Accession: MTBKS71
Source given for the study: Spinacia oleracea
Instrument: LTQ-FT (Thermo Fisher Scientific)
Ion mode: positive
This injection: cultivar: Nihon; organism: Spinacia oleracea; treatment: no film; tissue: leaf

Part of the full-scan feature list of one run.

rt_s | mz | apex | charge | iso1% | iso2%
1649 | 1087.407 | 1.3e4 | 3 | 186 | -
1649 | 1088.247 | 1.2e4 | - | - | -
1649 | 308.001 | 1.2e4 | - | - | -
1649 | 1125.688 | 8.5e3 | - | - | -
1649 | 816.059 | 8.3e3 | - | - | -
1650 | 1087.911 | 1.9e4 | - | - | -
1650 | 614.259 | 1.6e4 | - | - | -
1650 | 260.546 | 1.5e4 | - | - | -
1650 | 825.393 | 1.2e4 | 1 | 44 | -
1652 | 614.248 | 1.6e4 | - | - | -
1652 | 691.026 | 1.6e4 | - | - | -
1652 | 1070.460 | 1.2e4 | 2 | 116 | -
1652 | 394.881 | 7.9e3 | - | - | -
1654 | 552.838 | 2.1e4 | - | - | -
1654 | 502.581 | 1.6e4 | - | - | -
1654 | 1130.374 | 1.6e4 | - | - | -
1654 | 394.887 | 1.5e4 | - | - | -
1654 | 368.562 | 9.4e3 | - | - | -
1656 | 921.390 | 1.9e4 | - | - | -
1656 | 261.048 | 1.7e4 | - | - | -
1656 | 347.071 | 1.5e4 | - | - | -
1656 | 368.566 | 1.0e4 | - | - | -
1656 | 1331.006 | 8.4e3 | - | - | -
1657 | 789.769 | 2.7e4 | - | - | -
1657 | 552.846 | 2.5e4 | - | - | -
1657 | 520.588 | 2.5e4 | - | - | -
1657 | 502.587 | 1.9e4 | - | - | -
1657 | 174.035 | 1.5e4 | - | - | -
1657 | 425.269 | 1.5e4 | - | - | -
1657 | 173.699 | 1.3e4 | - | - | -
1657 | 173.698 | 1.2e4 | - | - | -
1659 | 614.285 | 2.8e4 | - | - | -
1659 | 552.865 | 2.6e4 | - | - | -
1659 | 394.905 | 1.9e4 | - | - | -
1659 | 394.899 | 1.7e4 | - | - | -
1659 | 345.061 | 1.6e4 | - | - | -
1659 | 460.722 | 1.6e4 | - | - | -
1660 | 1129.371 | 2.7e4 | - | - | -
1660 | 552.853 | 2.6e4 | - | - | -
1660 | 789.781 | 2.3e4 | - | - | -
